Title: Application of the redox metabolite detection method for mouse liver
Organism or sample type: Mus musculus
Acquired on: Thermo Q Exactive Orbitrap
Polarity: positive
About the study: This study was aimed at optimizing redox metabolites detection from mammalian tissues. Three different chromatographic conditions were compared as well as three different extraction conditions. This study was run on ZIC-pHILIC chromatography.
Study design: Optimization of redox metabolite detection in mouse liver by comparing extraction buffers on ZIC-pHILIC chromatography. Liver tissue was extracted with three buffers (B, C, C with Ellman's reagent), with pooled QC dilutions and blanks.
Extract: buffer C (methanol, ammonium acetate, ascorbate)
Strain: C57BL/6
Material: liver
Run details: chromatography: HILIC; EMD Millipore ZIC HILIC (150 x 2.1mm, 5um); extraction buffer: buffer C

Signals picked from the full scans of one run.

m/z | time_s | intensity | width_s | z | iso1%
173.154 | 972 | 2.6e4 | 11 | - | -
260.912 | 972 | 2.5e4 | 12 | - | -
187.133 | 975 | 2.6e4 | 87 | - | -
309.129 | 976 | 2.7e4 | 9 | - | -
220.133 | 976 | 2.5e4 | 26 | - | -
664.462 | 978 | 3.0e4 | 42 | - | -
145.050 | 978 | 2.8e4 | 247 | - | -
115.075 | 979 | 2.6e4 | 29 | - | -
197.154 | 979 | 2.5e4 | 158 | - | -
236.897 | 982 | 5.0e4 | 259 | - | -
308.091 | 984 | 2.8e4 | 122 | - | -
203.053 | 985 | 9.2e4 | 42 | - | -
220.133 | 987 | 2.6e4 | 193 | - | -
274.910 | 990 | 3.1e4 | 145 | - | -
364.121 | 993 | 1.9e5 | 8 | - | -
204.123 | 993 | 1.9e5 | 9 | - | -
309.129 | 993 | 1.9e5 | 8 | - | -
162.113 | 993 | 1.8e5 | 14 | - | -
327.116 | 993 | 1.3e5 | 6 | - | -
258.110 | 993 | 1.2e5 | 9 | - | -
132.077 | 993 | 1.1e5 | 9 | - | -
130.050 | 993 | 1.1e5 | 39 | - | -
147.077 | 993 | 1.0e5 | 8 | - | -
323.144 | 993 | 1.0e5 | 6 | - | -
208.118 | 993 | 8.1e4 | 6 | - | -
305.134 | 993 | 8.0e4 | 9 | - | -
137.046 | 993 | 7.3e4 | 15 | - | -
348.070 | 993 | 6.3e4 | 9 | - | -
173.092 | 993 | 5.5e4 | 15 | - | -
266.123 | 993 | 3.1e4 | 30 | - | -
230.096 | 993 | 2.9e4 | 11 | - | -
117.102 | 993 | 2.8e4 | 21 | - | -
114.066 | 993 | 2.7e4 | 11 | - | -
139.018 | 996 | 1.5e5 | 14 | - | -
120.102 | 996 | 8.6e4 | 145 | - | -
220.178 | 996 | 2.5e4 | 226 | - | -
280.105 | 999 | 3.1e4 | 48 | - | -
111.055 | 999 | 2.7e4 | 57 | - | -
252.159 | 1002 | 3.1e4 | 71 | - | -
244.191 | 1002 | 2.5e4 | 14 | - | -
74.098 | 1005 | 4.7e4 | 21 | - | -
202.069 | 1008 | 1.3e5 | 57 | - | -
170.118 | 1008 | 2.4e4 | 184 | - | -
352.921 | 1009 | 3.5e4 | 173 | - | -
131.086 | 1009 | 2.8e4 | 128 | - | -
403.305 | 1009 | 2.7e4 | 47 | - | -
580.322 | 1011 | 3.6e4 | 97 | - | -
100.024 | 1011 | 2.7e4 | 84 | - | -
137.071 | 1012 | 2.6e4 | 155 | - | -
139.018 | 1017 | 1.5e5 | 44 | - | -
122.006 | 1019 | 4.9e4 | 47 | - | -
130.933 | 1020 | 3.8e4 | 234 | - | -
332.999 | 1020 | 3.0e4 | 121 | - | -
226.159 | 1023 | 3.7e4 | 196 | - | -
448.290 | 1023 | 3.0e4 | 9 | - | -
229.235 | 1023 | 2.8e4 | 272 | - | -
257.967 | 1026 | 5.3e4 | 167 | - | -
758.220 | 1026 | 3.3e4 | 112 | - | -
190.050 | 1026 | 3.0e4 | 166 | - | -
166.086 | 1026 | 2.9e4 | 163 | - | -
319.150 | 1028 | 2.9e5 | 6 | 1 | 13
309.129 | 1028 | 2.0e5 | 6 | - | -
184.073 | 1028 | 1.6e5 | 51 | - | -
104.107 | 1028 | 8.7e4 | 41 | - | -
232.154 | 1028 | 5.5e4 | 6 | - | -
160.133 | 1028 | 3.8e4 | 15 | - | -
122.096 | 1028 | 2.5e4 | 71 | - | -
125.038 | 1031 | 3.1e4 | 26 | - | -
274.994 | 1032 | 8.8e4 | 198 | - | -
114.055 | 1034 | 3.0e4 | 60 | - | -
452.880 | 1034 | 2.6e4 | 71 | - | -
664.462 | 1034 | 2.5e4 | 6 | - | -
375.937 | 1035 | 4.8e4 | 136 | - | -
195.974 | 1037 | 2.8e4 | 68 | - | -
124.041 | 1037 | 2.6e4 | 21 | - | -
147.077 | 1043 | 2.9e4 | 39 | - | -
348.070 | 1044 | 3.4e4 | 30 | - | -
322.295 | 1044 | 2.7e4 | 60 | - | -
139.018 | 1046 | 1.3e5 | 6 | - | -
251.978 | 1046 | 2.9e4 | 152 | - | -
297.960 | 1047 | 1.0e5 | 207 | - | -
142.086 | 1047 | 2.7e4 | 225 | - | -
394.353 | 1049 | 2.5e4 | 17 | - | -
156.138 | 1052 | 3.4e4 | 240 | - | -
252.123 | 1052 | 2.7e4 | 32 | - | -
280.162 | 1052 | 2.5e4 | 83 | - | -
421.321 | 1055 | 2.8e4 | 75 | - | -
197.009 | 1055 | 2.8e4 | 128 | - | -
159.065 | 1055 | 2.7e4 | 20 | - | -
240.142 | 1056 | 3.3e4 | 180 | - | -
122.060 | 1056 | 2.7e4 | 225 | - | -
685.201 | 1056 | 2.5e4 | 38 | - | -
342.139 | 1058 | 3.2e5 | 9 | - | -
323.145 | 1058 | 4.2e4 | 18 | - | -
215.103 | 1058 | 3.1e4 | 59 | - | -
117.102 | 1058 | 2.6e4 | 35 | - | -
126.091 | 1061 | 2.4e4 | 78 | - | -
126.055 | 1062 | 1.1e5 | 365 | - | -
183.102 | 1062 | 3.0e4 | 216 | - | -
346.982 | 1062 | 2.9e4 | 86 | - | -
